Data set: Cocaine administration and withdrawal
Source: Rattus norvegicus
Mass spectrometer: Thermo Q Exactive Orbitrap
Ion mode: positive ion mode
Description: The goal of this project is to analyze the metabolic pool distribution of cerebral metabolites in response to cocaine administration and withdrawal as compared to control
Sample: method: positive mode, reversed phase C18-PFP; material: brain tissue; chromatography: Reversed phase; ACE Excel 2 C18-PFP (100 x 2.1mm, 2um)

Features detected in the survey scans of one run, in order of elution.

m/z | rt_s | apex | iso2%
970.1 | 39 | 7.5e4 | -
823.2 | 39 | 7.3e4 | -
108.0 | 39 | 7.2e4 | -
539.7 | 39 | 7.1e4 | -
491.6 | 39 | 7.1e4 | -
923.6 | 39 | 6.4e4 | -
854.6 | 39 | 6.4e4 | -
433.7 | 39 | 6.2e4 | -
796.9 | 39 | 6.1e4 | -
779.4 | 39 | 6.1e4 | -
829.3 | 39 | 6.0e4 | -
987.2 | 39 | 6.0e4 | -
943.8 | 39 | 6.0e4 | -
574.6 | 39 | 5.8e4 | -
622.8 | 39 | 5.8e4 | -
486.8 | 39 | 5.7e4 | -
716.7 | 39 | 5.7e4 | -
935.4 | 39 | 5.6e4 | -
201.1 | 39 | 5.6e4 | -
669.4 | 39 | 5.2e4 | -
785.4 | 39 | 5.1e4 | -
951.4 | 39 | 5.0e4 | -
998.2 | 39 | 4.9e4 | -
938.3 | 39 | 4.8e4 | -
895.2 | 39 | 4.7e4 | -
927.5 | 39 | 4.6e4 | -
686.1 | 39 | 4.6e4 | -
767.9 | 39 | 4.5e4 | -
908.7 | 39 | 4.5e4 | -
902.3 | 39 | 4.4e4 | -
658.9 | 39 | 4.2e4 | -
893.6 | 39 | 3.8e4 | -
713.3 | 39 | 3.6e4 | -
961.0 | 39 | 3.4e4 | -
799.2 | 39 | 3.4e4 | -
645.3 | 39 | 3.3e4 | -
957.8 | 39 | 3.2e4 | -
502.6 | 39 | 2.9e4 | -
215.1 | 40 | 1.3e5 | -
664.7 | 40 | 8.0e4 | -
945.2 | 40 | 7.5e4 | -
613.9 | 40 | 6.2e4 | -
340.8 | 40 | 5.7e4 | -
967.1 | 40 | 5.6e4 | -
790.2 | 40 | 5.2e4 | -
537.7 | 40 | 5.1e4 | -
932.6 | 40 | 4.9e4 | -
972.1 | 40 | 4.8e4 | -
704.2 | 40 | 4.6e4 | -
775.1 | 40 | 4.3e4 | -
973.6 | 40 | 4.0e4 | -
612.9 | 40 | 3.9e4 | -
538.7 | 40 | 3.9e4 | -
696.8 | 40 | 3.7e4 | -
667.5 | 40 | 3.5e4 | -
553.9 | 40 | 3.0e4 | -
396.8 | 40 | 2.8e4 | -
244.8 | 40 | 5.8e4 | -
412.9 | 40 | 4.4e4 | -
287.2 | 40 | 4.2e4 | -
270.0 | 40 | 1.1e5 | -
362.9 | 40 | 4.4e4 | -
333.0 | 40 | 4.0e4 | -
276.4 | 40 | 3.9e4 | -
313.0 | 40 | 3.6e4 | -
84.3 | 40 | 3.6e4 | -
299.8 | 41 | 1.1e5 | -
273.0 | 41 | 7.8e4 | -
306.0 | 41 | 7.6e4 | -
291.2 | 41 | 6.0e4 | -
333.6 | 41 | 1.3e5 | -
180.1 | 41 | 9.9e4 | -
294.9 | 41 | 5.5e4 | -
112.2 | 41 | 2.7e4 | -
174.2 | 41 | 8.7e4 | -
218.1 | 41 | 3.6e4 | -
338.3 | 41 | 3.4e4 | -
374.9 | 42 | 1.1e5 | -
332.1 | 42 | 1.0e5 | -
356.1 | 42 | 9.9e4 | -
252.2 | 42 | 9.3e4 | -
226.1 | 42 | 2.7e4 | -
348.1 | 42 | 2.7e4 | -
378.1 | 42 | 6.2e4 | -
481.8 | 42 | 3.8e4 | -
319.9 | 42 | 3.8e4 | -
177.2 | 42 | 2.9e4 | -
344.9 | 42 | 2.9e4 | -
200.2 | 42 | 2.8e4 | -
188.0 | 42 | 1.2e5 | -
383.5 | 42 | 9.9e4 | -
261.1 | 42 | 8.1e4 | -
376.7 | 42 | 8.0e4 | -
152.3 | 42 | 7.6e4 | -
268.1 | 42 | 7.2e4 | -
458.6 | 42 | 7.0e4 | -
471.7 | 42 | 5.2e4 | -
233.1 | 42 | 4.0e4 | -
464.7 | 42 | 3.8e4 | -
220.0 | 42 | 3.8e4 | -
